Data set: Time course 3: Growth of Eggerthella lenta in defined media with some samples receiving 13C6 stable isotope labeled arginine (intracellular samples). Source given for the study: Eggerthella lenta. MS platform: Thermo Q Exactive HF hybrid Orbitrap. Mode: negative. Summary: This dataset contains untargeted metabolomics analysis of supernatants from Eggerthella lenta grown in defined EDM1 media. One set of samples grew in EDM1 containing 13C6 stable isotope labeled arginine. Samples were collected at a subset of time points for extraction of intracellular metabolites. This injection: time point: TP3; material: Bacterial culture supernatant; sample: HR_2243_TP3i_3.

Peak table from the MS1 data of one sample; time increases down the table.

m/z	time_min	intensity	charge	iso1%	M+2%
216.8539	9.98	1.2e5	-	-	-
216.9188	9.98	1.1e5	-	-	-
90.9885	9.98	4.1e4	-	-	-
215.8690	9.98	3.5e4	-	-	-
189.9317	9.98	2.8e4	-	-	-
231.8693	9.98	2.6e4	-	-	-
316.8443	9.98	2.2e4	-	-	-
115.8988	9.98	2.0e4	-	-	-
199.8512	9.98	1.6e4	-	-	-
203.9369	9.98	1.6e4	-	-	-
117.0433	9.98	1.6e4	-	-	-
136.8917	10.00	4.7e4	-	-	-
259.8486	10.00	4.3e4	-	-	-
336.8782	10.00	2.5e4	-	-	-
116.9523	10.00	1.8e4	-	-	-
296.8202	10.01	3.5e4	-	-	-
231.8641	10.01	1.9e4	-	-	-
231.9423	10.01	1.6e4	-	-	-
314.8961	10.02	5.7e4	-	-	-
197.8950	10.02	5.4e4	1	10	-
91.0202	10.02	5.4e4	-	-	-
248.9220	10.04	8.3e4	-	-	-
181.9378	10.04	5.6e4	-	-	-
198.8947	10.04	2.2e4	-	-	-
117.9287	10.05	1.4e5	-	-	-
217.8541	10.05	2.7e4	-	-	-
115.8977	10.05	2.7e4	-	-	-
135.8948	10.05	1.5e4	-	-	-
117.9191	10.06	4.5e4	-	-	-
145.9417	10.06	1.8e4	-	-	-
159.9392	10.06	1.5e4	-	-	-
194.9466	10.08	1.9e5	-	-	-
78.9591	10.08	1.8e5	-	-	-
176.9360	10.08	6.8e4	-	-	-
292.9237	10.08	3.9e4	-	-	-
179.8922	10.08	3.2e4	-	-	-
96.9868	10.08	2.9e4	-	-	-
336.8879	10.08	2.8e4	-	-	-
314.9058	10.10	6.3e4	-	-	-
412.8841	10.12	2.6e4	-	-	-
116.9210	10.16	1.7e5	-	-	-
113.9263	10.16	8.8e4	-	-	-
195.9059	10.16	2.1e4	-	-	-
158.9786	10.17	1.7e5	1	12	16
194.9059	10.17	1.4e5	-	-	-
216.9285	10.17	1.1e5	-	-	-
213.8799	10.17	7.6e4	-	-	-
294.8716	10.17	2.5e4	-	-	-
118.9242	10.17	2.2e4	-	-	-
210.9502	10.17	2.1e4	-	-	-
238.9129	10.17	1.5e4	-	-	-
214.8799	10.17	1.5e4	-	-	-
117.9287	10.19	1.3e5	1	10	-
597.6704	10.19	1.8e4	2	99	-
111.0201	10.20	1.6e5	-	-	-
215.8768	10.20	2.5e4	-	-	-
61.9977	10.20	2.1e4	-	-	-
116.9530	10.20	1.6e4	-	-	-
181.9473	10.26	5.2e4	-	-	-
160.9356	10.26	4.4e4	-	-	-
316.8538	10.26	3.4e4	-	-	-
194.9244	10.26	2.1e4	-	-	-
100.9260	10.26	1.7e4	-	-	-
134.8947	10.28	1.2e5	-	-	-
99.9259	10.28	1.1e5	-	-	-
142.9290	10.28	3.6e4	-	-	-
284.9161	10.28	2.8e4	-	-	-
115.8985	10.28	2.5e4	-	-	-
177.9032	10.28	2.2e4	-	-	-
116.9056	10.28	2.0e4	-	-	-
117.9250	10.28	1.5e4	-	-	-
90.9879	10.29	4.9e4	-	-	-
232.9444	10.29	3.0e4	-	-	-
96.9526	10.29	2.5e4	-	-	-
201.9062	10.29	2.2e4	-	-	-
212.0193	10.29	1.5e4	-	-	-
96.9880	10.30	2.1e4	-	-	-
116.9529	10.30	1.6e4	-	-	-
243.8995	10.30	1.5e4	-	-	-
78.9591	10.32	1.3e5	-	-	-
154.9283	10.32	1.7e4	-	-	-
115.9252	10.32	1.5e4	-	-	-
115.8973	10.33	2.0e4	-	-	-
96.9602	10.36	1.5e5	-	-	-
96.9713	10.38	1.8e4	-	-	-
91.0004	10.41	1.8e4	-	-	-
118.0510	10.42	2.1e5	-	-	-
130.0510	10.42	1.5e5	-	-	-
294.9151	10.45	2.0e4	-	-	-
174.9125	10.50	1.8e4	-	-	-
146.9614	10.51	4.0e4	-	-	-
226.9277	10.53	7.7e4	-	-	-
248.9097	10.53	4.0e4	-	-	-
310.9313	10.53	1.8e4	-	-	-
164.9273	10.53	1.8e4	-	-	-
130.0510	10.54	1.6e5	-	-	-
102.0197	10.54	1.1e5	1	4	-
171.9319	10.54	1.8e4	-	-	-
96.9878	10.54	1.6e4	-	-	-
165.8945	10.54	1.6e4	-	-	-
304.9144	10.56	6.4e4	-	-	-
178.9491	10.56	3.4e4	-	-	-
278.8990	10.56	2.8e4	-	-	-
192.9002	10.56	2.0e4	-	-	-
223.9087	10.56	2.0e4	-	-	-
310.8800	10.56	1.9e4	-	-	-
378.8678	10.56	1.8e4	-	-	-
316.8972	10.56	1.8e4	-	-	-
246.8867	10.56	1.6e4	-	-	-
191.9464	10.57	3.0e4	-	-	-
208.9170	10.57	2.5e4	-	-	-
174.9984	10.58	2.0e4	-	-	-
163.8975	10.59	4.3e4	-	-	-
372.9018	10.59	2.4e4	-	-	-
134.8947	10.62	3.4e4	-	-	-
176.9604	10.62	2.1e4	-	-	-
394.8404	10.62	1.5e4	-	-	-
146.9614	10.65	3.3e4	-	-	-
90.9883	10.66	4.6e4	-	-	-
96.9602	10.67	7.6e4	-	-	-
174.9148	10.67	2.1e4	-	-	-
96.9523	10.67	1.8e4	-	-	-
326.8526	10.69	1.9e4	-	-	-
242.9437	10.70	5.8e4	-	-	-
320.8866	10.70	4.8e4	-	-	-
174.9123	10.73	1.7e4	-	-	-
61.9794	10.74	2.1e4	-	-	-
175.0004	10.78	1.5e4	-	-	-
132.8679	10.79	1.1e5	-	-	-
129.0558	10.79	1.0e5	-	-	-
174.9978	10.79	1.6e4	-	-	-
129.9758	10.81	6.8e4	-	-	-
61.9796	10.82	2.0e4	-	-	-
130.0510	10.87	1.5e5	-	-	-
96.9602	10.87	7.4e4	-	-	-
111.0201	10.89	1.6e5	-	-	-
129.0558	10.89	1.0e5	-	-	-
90.9878	10.91	4.5e4	-	-	-
202.9291	10.94	4.4e4	-	-	-
91.0203	10.95	4.7e4	-	-	-
285.9088	10.99	4.1e4	-	-	-
239.9032	10.99	3.0e4	-	-	-
102.0197	11.01	1.1e5	1	6	-
98.0248	11.01	8.3e4	-	-	-
96.9602	11.01	7.7e4	-	-	-
388.8744	11.01	2.0e4	-	-	-
91.0195	11.02	4.9e4	-	-	-
96.9871	11.02	1.5e4	-	-	-
148.0438	11.10	4.4e4	-	-	-
146.9610	11.10	1.6e4	-	-	-
130.0510	11.18	1.7e5	-	-	-
129.0558	11.18	1.2e5	-	-	-
78.9591	11.18	8.2e4	-	-	-
129.9758	11.18	7.5e4	-	-	-
96.9602	11.26	7.7e4	-	-	-
61.9975	11.26	2.1e4	-	-	-
117.0418	11.27	1.5e4	-	-	-
91.0193	11.35	5.0e4	-	-	-
96.9602	11.38	7.4e4	-	-	-
90.9884	11.44	3.8e4	-	-	-
61.9971	11.52	2.3e4	-	-	-
96.9602	11.55	7.1e4	-	-	-
91.0190	11.58	3.9e4	-	-	-
61.9792	11.60	2.5e4	-	-	-
144.9433	11.60	2.4e4	-	-	-
116.9959	11.60	1.6e4	-	-	-
146.9326	11.62	1.7e4	-	-	-
117.0212	11.62	1.5e4	-	-	-
91.0200	11.68	4.8e4	-	-	-
130.0510	11.70	1.7e5	-	-	-
129.0558	11.70	1.4e5	-	-	-
102.9488	11.70	6.0e4	-	-	-
228.9603	11.70	4.9e4	-	-	-
210.9498	11.70	1.5e4	-	-	-
152.9786	11.73	4.3e4	-	-	-
179.9812	11.78	1.8e4	-	-	-
150.9829	11.80	1.6e4	-	-	-
146.9688	11.81	1.5e4	-	-	-
146.9712	11.88	2.0e4	-	-	-
129.9758	11.95	9.7e4	-	-	-
